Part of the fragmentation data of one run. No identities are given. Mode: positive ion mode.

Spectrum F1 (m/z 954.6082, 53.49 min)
(264.2031, 229)|(277.8625, 82)|(283.3068, 100)|(284.9626, 136)|(303.0305, 85)|(342.0401, 152)|(429.2797, 145)|(516.2867, 132)|(552.5345, 82)|(565.5342, 164)|(580.3967, 148)|(593.9689, 177)|(610.4214, 124)|(611.6415, 91)|(617.5913, 148)|(630.6353, 313)|(641.5485, 115)|(674.7483, 175)|(678.6857, 123)|(688.7189, 100)|(698.3707, 116)|(744.4395, 502)|(756.8431, 87)|(760.7336, 288)|(771.9186, 497)|(774.7556, 85)|(816.7833, 212)|(818.8938, 246)|(820.6714, 124)|(836.4821, 205)|(850.7576, 259)|(853.8523, 82)|(894.7651, 334)|(925.1121, 137)|(927.6844, 103)|(936.9681, 999)

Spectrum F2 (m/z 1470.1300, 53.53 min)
(734.5988, 640)|(735.6027, 999)|(736.6079, 584)|(737.5270, 17)|(748.6602, 74)|(749.6414, 154)|(750.6560, 86)|(820.7996, 15)|(821.7720, 12)|(917.7678, 26)|(918.7355, 59)|(919.6742, 45)|(1411.2239, 53)

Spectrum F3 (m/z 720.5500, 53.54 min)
(169.9727, 40)|(183.9828, 458)|(184.9977, 21)|(551.5295, 999)|(552.1328, 30)|(577.5907, 49)|(578.6442, 76)|(579.5717, 487)|(580.2705, 14)|(596.6057, 18)

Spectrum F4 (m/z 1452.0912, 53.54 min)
(478.3990, 13)|(690.7633, 61)|(691.9352, 21)|(692.6996, 162)|(706.5104, 60)|(716.7361, 34)|(717.6628, 42)|(718.7480, 999)|(719.7292, 35)|(732.5753, 122)|(734.7122, 264)|(735.8478, 48)|(736.8141, 48)|(744.6829, 20)|(746.6147, 18)|(748.8132, 49)|(760.7797, 171)|(774.8618, 49)|(775.9037, 13)|(842.8110, 14)|(853.1917, 31)|(858.7208, 38)|(891.7523, 20)|(901.9276, 13)|(917.7264, 190)|(943.8854, 51)|(1160.0737, 11)

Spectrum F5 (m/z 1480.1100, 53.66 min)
(718.6512, 109)|(719.6665, 256)|(720.5945, 999)|(721.4323, 47)|(734.1094, 52)|(734.7375, 588)|(735.8063, 207)|(736.7708, 49)|(744.7728, 210)|(745.7051, 454)|(746.6689, 763)|(748.6500, 164)|(749.8571, 113)|(758.7273, 35)|(759.6458, 79)|(760.6821, 778)|(761.7424, 114)|(762.6825, 107)|(772.6352, 25)|(774.7272, 173)|(775.5138, 22)|(791.7883, 21)|(804.7732, 20)|(817.9402, 19)|(831.7213, 21)|(860.8611, 27)|(902.6725, 38)|(903.7943, 34)|(918.8838, 53)|(919.7092, 45)|(929.8806, 87)|(943.6692, 28)|(945.8593, 23)|(984.8479, 25)|(1420.3296, 40)|(1421.2133, 151)

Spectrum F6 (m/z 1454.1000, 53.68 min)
(430.2866, 13)|(692.7477, 131)|(693.7693, 83)|(694.7413, 43)|(706.7874, 12)|(718.6915, 74)|(719.7601, 233)|(720.6444, 758)|(721.6271, 22)|(732.5500, 13)|(733.8242, 46)|(734.7302, 999)|(735.6498, 151)|(736.7598, 34)|(747.1066, 21)|(748.6478, 156)|(749.5674, 46)|(750.6678, 18)|(751.3121, 11)|(760.7729, 23)|(761.7032, 14)|(762.6586, 28)|(819.8036, 20)|(844.6547, 11)|(860.8774, 13)|(901.1691, 16)|(903.8141, 76)|(917.8835, 43)|(944.0255, 15)|(945.8070, 12)|(1146.8834, 23)|(1251.1537, 21)|(1367.2198, 28)|(1395.2218, 140)|(1396.4451, 20)|(1436.0596, 16)

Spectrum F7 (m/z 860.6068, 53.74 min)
(183.9772, 999)|(478.4677, 51)|(479.4282, 25)|(490.3253, 10)|(506.3931, 17)|(532.4515, 11)|(550.4110, 51)|(560.2989, 10)|(578.4573, 14)|(603.3851, 27)|(604.4058, 32)|(675.6453, 93)|(676.5815, 12)|(677.6915, 30)|(773.5872, 15)|(799.6832, 22)|(800.6744, 210)|(801.5673, 171)|(802.6379, 20)|(824.6796, 25)|(842.6317, 233)

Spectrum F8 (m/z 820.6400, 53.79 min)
(184.0301, 999)|(184.8698, 47)|(635.7131, 29)|(637.6620, 20)|(651.6196, 440)|(652.6552, 13)|(677.6896, 35)|(678.6886, 91)|(679.6721, 812)|(680.9785, 11)|(748.7812, 24)|(749.6985, 49)|(760.6868, 22)|(761.6376, 96)|(762.6937, 228)|(782.7725, 16)|(802.6923, 53)

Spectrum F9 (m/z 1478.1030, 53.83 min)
(480.3605, 10)|(560.4341, 19)|(601.0599, 18)|(716.6267, 54)|(718.0891, 178)|(718.7227, 404)|(732.6005, 34)|(734.6527, 767)|(735.4609, 14)|(742.5181, 31)|(744.7468, 999)|(746.9095, 12)|(748.7231, 99)|(758.6260, 83)|(759.7311, 24)|(760.6635, 200)|(761.8312, 24)|(774.6550, 56)|(842.6047, 33)|(901.6158, 74)|(917.6925, 95)|(943.8265, 138)|(1419.1370, 80)|(1419.8923, 41)

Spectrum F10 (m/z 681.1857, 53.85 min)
(162.9891, 98)|(206.9964, 69)|(223.0507, 11)|(237.0088, 999)|(237.8783, 22)|(280.9729, 24)|(311.0398, 115)|(355.0747, 25)|(385.0638, 103)|(429.0805, 30)|(459.1133, 119)|(503.1264, 11)|(662.5770, 22)|(663.5196, 15)

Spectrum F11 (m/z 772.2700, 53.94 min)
(184.0335, 999)|(185.0240, 170)|(185.9986, 23)|(589.5238, 13)|(630.6546, 37)|(631.6432, 32)|(649.5874, 17)|(673.6371, 32)|(674.6003, 17)|(712.5515, 30)|(713.4952, 157)|(728.5933, 19)|(729.5238, 202)|(754.6851, 11)

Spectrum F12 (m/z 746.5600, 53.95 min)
(183.9885, 999)|(184.9801, 68)|(185.9786, 19)|(386.2967, 24)|(563.5881, 15)|(577.5709, 315)|(578.3887, 13)|(603.6544, 25)|(604.6067, 42)|(605.5646, 300)|(622.6232, 29)|(623.6083, 23)|(686.5304, 24)|(687.5291, 29)|(703.5277, 321)|(728.6085, 18)

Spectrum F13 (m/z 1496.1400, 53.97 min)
(734.6543, 560)|(735.6616, 923)|(736.6315, 519)|(737.5703, 14)|(748.6794, 72)|(749.6689, 136)|(750.6715, 95)|(760.6776, 660)|(761.6776, 999)|(762.6318, 560)|(763.3224, 18)|(774.6983, 90)|(775.6829, 150)|(776.6723, 83)|(820.8966, 17)|(821.8499, 11)|(846.7953, 17)|(847.8228, 12)|(886.8435, 11)|(917.8221, 39)|(918.7119, 62)|(919.7427, 53)|(943.7511, 29)|(944.7297, 79)|(945.8138, 38)|(1436.3268, 21)|(1437.2197, 104)

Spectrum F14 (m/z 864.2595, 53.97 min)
(104.1067, 75)|(124.9992, 37)|(178.0352, 18)|(184.0721, 999)|(185.0760, 112)|(186.0768, 23)|(236.8308, 20)|(237.0776, 118)|(266.7140, 19)|(281.0500, 25)|(285.0078, 49)|(299.0596, 39)|(320.9431, 23)|(341.0164, 51)|(355.0672, 108)|(359.0289, 56)|(429.0875, 30)|(463.1075, 24)|(466.1389, 19)|(789.9254, 23)|(797.2897, 20)

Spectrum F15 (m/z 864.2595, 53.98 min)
(184.0305, 52)|(237.0948, 11)|(266.9594, 71)|(280.9962, 152)|(341.0067, 102)|(355.0576, 999)|(355.8898, 18)|(371.0815, 215)|(429.0738, 304)|(445.1271, 213)|(503.1073, 310)|(519.1716, 67)|(577.1483, 180)|(593.2404, 30)|(782.6224, 97)|(798.6826, 17)|(799.3431, 24)|(814.0903, 114)|(815.2092, 842)|(829.1804, 319)|(830.0363, 15)

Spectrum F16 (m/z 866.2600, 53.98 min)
(266.9664, 46)|(268.0436, 29)|(269.0322, 29)|(281.1555, 111)|(282.0452, 46)|(283.0457, 26)|(341.0046, 49)|(342.1000, 34)|(343.0724, 36)|(355.0689, 462)|(356.1003, 355)|(357.0829, 323)|(358.0023, 33)|(371.1354, 94)|(372.1576, 62)|(373.1611, 59)|(429.1233, 121)|(430.1578, 71)|(431.2009, 122)|(445.1332, 94)|(446.1094, 71)|(447.1431, 115)|(503.1527, 137)|(504.1884, 64)|(505.2346, 144)|(521.1619, 46)|(577.2590, 35)|(578.3043, 68)|(579.2473, 81)|(681.7073, 27)|(800.8694, 26)|(816.1202, 119)|(817.2228, 999)|(818.0896, 32)|(830.5958, 55)|(831.3717, 275)

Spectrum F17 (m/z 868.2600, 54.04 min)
(267.0014, 28)|(281.0787, 56)|(283.0857, 52)|(343.1132, 58)|(344.1078, 28)|(355.0464, 168)|(356.1690, 236)|(357.0532, 413)|(358.0213, 170)|(359.1754, 93)|(371.1024, 60)|(372.1458, 51)|(373.1540, 76)|(374.2023, 62)|(375.2938, 39)|(429.1419, 28)|(430.1899, 45)|(431.1640, 85)|(432.1822, 76)|(433.1398, 30)|(446.2594, 38)|(447.1341, 92)|(448.0911, 45)|(449.1673, 37)|(505.1858, 70)|(506.3014, 72)|(507.1275, 84)|(521.2789, 42)|(579.1161, 38)|(580.0334, 53)|(581.2326, 91)|(683.5955, 53)|(803.2758, 43)|(817.2535, 30)|(819.0532, 999)|(833.2946, 270)

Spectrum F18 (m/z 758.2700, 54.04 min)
(98.1332, 15)|(111.1280, 15)|(124.9996, 28)|(146.9810, 605)|(151.0014, 19)|(184.0721, 999)|(223.2830, 16)|(254.7221, 22)|(261.7550, 17)|(281.8940, 20)|(442.2480, 22)|(498.2863, 23)|(551.4977, 27)|(552.5044, 275)|(553.5038, 27)|(573.4816, 57)|(574.4835, 209)|(654.3135, 22)|(698.4724, 40)|(705.9416, 19)

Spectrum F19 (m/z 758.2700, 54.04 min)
(183.9955, 804)|(185.0476, 12)|(552.5853, 13)|(573.5554, 27)|(574.5299, 142)|(575.5505, 37)|(616.6350, 11)|(681.1825, 15)|(697.8018, 123)|(698.5151, 999)|(699.5243, 271)|(739.7452, 43)|(740.7301, 15)

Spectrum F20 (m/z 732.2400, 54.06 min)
(124.9994, 15)|(163.0593, 30)|(184.0721, 999)|(237.0778, 834)|(238.0784, 236)|(239.0745, 277)|(311.0967, 39)|(312.0975, 20)|(313.0933, 27)|(355.0676, 10)

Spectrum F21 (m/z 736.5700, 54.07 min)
(124.9991, 30)|(184.0721, 999)|(185.0758, 253)|(186.0765, 105)

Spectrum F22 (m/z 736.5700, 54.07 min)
(184.0378, 999)|(185.0205, 306)|(186.0303, 129)|(497.4848, 13)

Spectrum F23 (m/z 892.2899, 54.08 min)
(237.0529, 21)|(249.1297, 13)|(251.0228, 19)|(266.9867, 114)|(281.0827, 154)|(340.9656, 136)|(355.0708, 999)|(355.8514, 62)|(371.0751, 200)|(415.1041, 15)|(429.0735, 292)|(429.6942, 22)|(445.2306, 251)|(503.1514, 300)|(519.2630, 117)|(526.4877, 13)|(564.3190, 14)|(577.1315, 148)|(593.2551, 50)|(607.2456, 12)|(611.8212, 11)|(707.8744, 32)|(756.8007, 11)|(813.8586, 29)|(815.1580, 509)|(817.1516, 15)|(828.6134, 16)|(829.2975, 180)|(832.6644, 24)|(833.7791, 21)|(873.9355, 30)|(874.7247, 32)

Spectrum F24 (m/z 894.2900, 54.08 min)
(253.1214, 50)|(267.1331, 90)|(281.1475, 247)|(282.1996, 107)|(283.1207, 61)|(295.1096, 52)|(341.0358, 80)|(342.1052, 124)|(343.0351, 50)|(355.1299, 999)|(356.0826, 652)|(357.1097, 764)|(371.3115, 171)|(372.1348, 97)|(373.0732, 95)|(429.2133, 262)|(430.1664, 104)|(431.1632, 205)|(445.2292, 126)|(447.2355, 236)|(503.1773, 330)|(504.1940, 215)|(505.1668, 159)|(519.1099, 119)|(521.2462, 58)|(577.3484, 50)|(578.1547, 50)|(579.2042, 165)|(595.1223, 56)|(709.7167, 137)|(800.3636, 53)|(815.3251, 52)|(817.0530, 794)|(831.4797, 473)|(836.6978, 43)|(875.9176, 72)

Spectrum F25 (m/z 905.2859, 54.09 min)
(292.9778, 116)|(300.1282, 131)|(354.0643, 176)|(371.2686, 224)|(430.2870, 222)|(459.0465, 168)|(479.2415, 189)|(504.4883, 130)|(505.4832, 114)|(517.6231, 109)|(531.6475, 222)|(538.3250, 160)|(561.5198, 117)|(562.6028, 207)|(607.2728, 209)|(626.3735, 187)|(628.7325, 111)|(661.8582, 367)|(676.8038, 114)|(698.2219, 147)|(753.9534, 150)|(760.7114, 220)|(774.7430, 124)|(775.5363, 275)|(783.5487, 108)|(803.7993, 133)|(817.5859, 145)|(842.8851, 185)|(844.6167, 599)|(849.6504, 172)|(868.9421, 468)|(869.8589, 534)|(873.7469, 583)|(875.9551, 328)|(886.9042, 175)|(887.7938, 999)

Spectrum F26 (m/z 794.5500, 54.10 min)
(184.0152, 238)|(651.6978, 53)|(652.6979, 260)|(653.6183, 999)|(654.5872, 21)|(734.5867, 35)|(735.6726, 15)

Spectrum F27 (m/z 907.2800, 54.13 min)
(207.0338, 89)|(269.9886, 212)|(271.1657, 175)|(302.1580, 40)|(309.2751, 330)|(340.9311, 48)|(355.2123, 163)|(429.1957, 214)|(430.2639, 475)|(504.2711, 286)|(564.3508, 148)|(577.5294, 143)|(590.9151, 172)|(607.5994, 598)|(626.6656, 405)|(638.7561, 87)|(655.7010, 49)|(665.4540, 149)|(674.5873, 262)|(691.6160, 283)|(701.8130, 163)|(715.8229, 152)|(722.9037, 63)|(761.6958, 151)|(778.8755, 383)|(828.0504, 710)|(830.2188, 226)|(847.6138, 553)|(853.0245, 95)|(888.9506, 245)|(889.9199, 999)

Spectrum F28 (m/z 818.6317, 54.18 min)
(184.0129, 119)|(633.6693, 101)|(677.6349, 531)|(678.6904, 12)|(758.5902, 20)|(759.6827, 37)|(760.6868, 999)|(761.6243, 20)|(800.5914, 44)

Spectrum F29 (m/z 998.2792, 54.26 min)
(223.0660, 16)|(250.9747, 25)|(266.9390, 91)|(281.0625, 158)|(297.1682, 12)|(325.0278, 36)|(326.9266, 37)|(341.0523, 119)|(355.0615, 276)|(355.7841, 17)|(371.2138, 164)|(372.2844, 20)|(374.3452, 10)|(415.1109, 30)|(429.1440, 460)|(445.1693, 55)|(448.4991, 13)|(503.0353, 282)|(519.1542, 28)|(593.2667, 24)|(724.8252, 35)|(741.2605, 37)|(742.0474, 13)|(747.6808, 21)|(782.7295, 13)|(947.1788, 40)|(951.7058, 18)|(960.8146, 13)|(961.9502, 56)|(963.2368, 999)|(979.9885, 36)|(980.7323, 13)

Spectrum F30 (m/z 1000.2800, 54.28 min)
(267.0033, 56)|(281.0492, 109)|(282.1130, 55)|(283.0423, 31)|(298.9433, 67)|(327.0654, 27)|(341.0455, 85)|(355.0212, 138)|(356.0186, 60)|(357.0222, 79)|(371.0826, 144)|(373.1869, 29)|(416.8009, 23)|(429.0284, 420)|(430.1401, 38)|(431.2258, 84)|(445.3610, 75)|(447.1226, 22)|(503.1781, 134)|(504.2216, 75)|(505.0836, 123)|(520.3134, 59)|(521.1560, 70)|(600.4719, 27)|(653.1517, 42)|(683.9593, 26)|(734.9724, 26)|(735.6674, 33)|(761.5592, 29)|(817.2506, 28)|(922.2200, 61)|(929.1469, 33)|(949.1622, 41)|(964.2754, 128)|(965.3469, 999)|(982.8080, 54)

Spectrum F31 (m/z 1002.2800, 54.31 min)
(267.9564, 55)|(281.1270, 122)|(281.9950, 51)|(283.1732, 161)|(284.2337, 52)|(354.2263, 53)|(355.1839, 125)|(356.1729, 56)|(357.1116, 169)|(358.3862, 90)|(359.1745, 77)|(371.3452, 91)|(373.1971, 264)|(429.1250, 67)|(430.2487, 60)|(431.1744, 214)|(432.0475, 123)|(433.4175, 82)|(445.1506, 87)|(447.2625, 89)|(478.5496, 77)|(503.1149, 52)|(504.3085, 135)|(505.2641, 244)|(506.2128, 93)|(507.2790, 58)|(508.4891, 44)|(521.2279, 53)|(522.3634, 59)|(729.0671, 87)|(730.6741, 79)|(774.1808, 136)|(942.9933, 90)|(967.1768, 999)|(970.7347, 99)|(974.0050, 87)

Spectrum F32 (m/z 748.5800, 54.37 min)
(184.0388, 999)|(185.0269, 14)|(198.0714, 13)|(266.2695, 17)|(364.2946, 637)|(385.2861, 263)|(496.4117, 14)|(578.6042, 12)|(579.5624, 29)|(605.6168, 13)|(607.6183, 50)|(649.5919, 34)|(650.5881, 74)|(704.5480, 13)|(705.5696, 76)|(730.5790, 110)

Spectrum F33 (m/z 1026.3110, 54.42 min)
(207.0818, 26)|(222.8472, 30)|(267.0479, 125)|(280.9718, 487)|(295.0038, 21)|(325.0042, 33)|(341.0478, 353)|(354.9759, 582)|(355.7310, 24)|(357.0620, 30)|(369.1754, 23)|(371.0989, 254)|(414.9925, 35)|(424.1735, 24)|(429.0538, 999)|(430.0661, 43)|(445.0672, 338)|(503.1820, 743)|(519.1439, 138)|(551.6652, 58)|(552.5714, 54)|(593.4138, 34)|(665.6917, 21)|(731.6920, 24)|(756.7162, 25)|(757.7958, 22)|(840.6375, 47)|(883.6533, 44)|(902.9652, 22)|(962.0735, 29)|(963.2163, 393)|(967.8306, 28)|(979.8075, 23)|(998.0428, 26)|(1007.9791, 64)|(1008.8599, 86)

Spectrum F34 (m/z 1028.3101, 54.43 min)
(267.0020, 130)|(268.8176, 96)|(281.0565, 772)|(283.1583, 179)|(297.1520, 254)|(298.1867, 97)|(325.0698, 106)|(342.1133, 139)|(343.0073, 175)|(355.2224, 858)|(356.1501, 493)|(357.1655, 329)|(371.1664, 238)|(372.0850, 115)|(373.1610, 173)|(429.1784, 655)|(430.2091, 878)|(431.1753, 515)|(445.2264, 117)|(447.2542, 122)|(503.3252, 267)|(504.1840, 920)|(505.1692, 999)|(579.2407, 124)|(653.4465, 143)|(721.4282, 110)|(838.5226, 98)|(897.7889, 112)|(926.6936, 96)|(965.4279, 925)|(968.0438, 159)|(969.6062, 107)|(984.0638, 140)|(991.9758, 145)|(1009.9003, 293)|(1010.9928, 387)

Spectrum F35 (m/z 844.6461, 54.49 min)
(184.0277, 87)|(478.3303, 29)|(506.5414, 11)|(524.5496, 17)|(562.2828, 11)|(633.3531, 16)|(656.5817, 22)|(657.6799, 27)|(658.6705, 17)|(659.6378, 547)|(661.4281, 19)|(685.4629, 15)|(686.7170, 13)|(699.0859, 13)|(703.6383, 999)|(704.6575, 25)|(744.5881, 13)|(746.4727, 13)|(757.6626, 15)|(778.4429, 13)|(782.0603, 13)|(784.6133, 50)|(785.5764, 125)|(786.7190, 84)|(788.5055, 19)|(801.5704, 15)|(808.7401, 19)|(826.6879, 190)|(827.8003, 32)

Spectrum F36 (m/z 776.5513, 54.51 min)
(184.0376, 105)|(292.3232, 19)|(361.3036, 16)|(364.2862, 110)|(385.3342, 36)|(387.3307, 328)|(388.2823, 39)|(389.4416, 21)|(390.3180, 999)|(391.3358, 33)|(392.3010, 106)|(413.3131, 56)|(416.3016, 100)|(510.4427, 14)|(591.6421, 13)|(635.6002, 77)|(651.6360, 19)|(716.5610, 36)|(717.5997, 18)|(758.6282, 236)

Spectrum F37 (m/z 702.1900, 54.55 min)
(163.0586, 11)|(184.0717, 24)|(223.0622, 11)|(237.0778, 999)|(238.0783, 289)|(239.0744, 380)|(311.0964, 32)|(312.0974, 11)|(313.0952, 35)|(355.0626, 10)|(361.0236, 12)

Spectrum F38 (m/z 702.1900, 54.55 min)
(205.0504, 15)|(206.9936, 79)|(208.0144, 17)|(209.0378, 40)|(237.0535, 999)|(238.0145, 318)|(239.0019, 470)|(239.9532, 13)|(311.0569, 137)|(312.0395, 63)|(313.0583, 95)|(355.0565, 39)|(356.1119, 29)|(357.0314, 51)|(364.3773, 15)|(365.2791, 26)|(385.1028, 40)|(386.0811, 30)|(387.1105, 74)|(388.0982, 13)|(389.1939, 16)|(429.1429, 31)|(430.1672, 10)|(431.1246, 50)|(561.6743, 22)|(653.0223, 10)|(670.3201, 15)|(683.8304, 17)|(685.0136, 46)

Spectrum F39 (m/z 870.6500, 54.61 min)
(183.9642, 211)|(307.3693, 53)|(309.3542, 72)|(359.1152, 36)|(389.4137, 40)|(504.3607, 47)|(552.5472, 40)|(588.5699, 39)|(600.6454, 44)|(605.8580, 35)|(620.9828, 35)|(629.7348, 46)|(683.7682, 57)|(685.5997, 999)|(686.2438, 55)|(687.4733, 44)|(729.7166, 675)|(746.7948, 36)|(758.8296, 39)|(772.7397, 89)|(773.7262, 55)|(793.3275, 50)|(794.4435, 35)|(797.7235, 71)|(810.6609, 176)|(811.7649, 415)|(812.7217, 408)|(821.2736, 55)|(827.2742, 68)|(828.5448, 34)|(832.7719, 78)|(835.7369, 72)|(838.7314, 35)|(848.6680, 49)|(852.7782, 325)|(853.7662, 38)

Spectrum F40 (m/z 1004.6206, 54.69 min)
(309.3718, 114)|(365.3223, 120)|(367.3922, 125)|(508.3997, 77)|(606.3721, 48)|(620.6176, 92)|(649.7786, 63)|(679.6129, 110)|(701.6555, 55)|(705.4700, 55)|(714.2427, 60)|(720.3451, 75)|(734.4541, 48)|(735.7764, 82)|(748.7961, 117)|(764.8044, 89)|(766.5804, 65)|(767.5331, 280)|(768.5435, 387)|(785.6316, 787)|(786.5946, 999)|(787.6990, 166)|(810.7966, 114)|(816.6974, 74)|(838.4493, 60)|(873.2067, 51)|(874.7230, 67)|(923.7915, 87)|(945.8558, 83)|(946.5546, 66)|(948.7805, 61)|(976.9181, 64)|(986.1591, 85)|(986.9410, 181)|(987.9243, 93)|(996.0544, 48)

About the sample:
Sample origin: Mus musculus
Acquired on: LTQ Orbitrap Velos
Time: 7 days
Method: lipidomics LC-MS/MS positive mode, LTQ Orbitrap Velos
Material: lung
Dataset: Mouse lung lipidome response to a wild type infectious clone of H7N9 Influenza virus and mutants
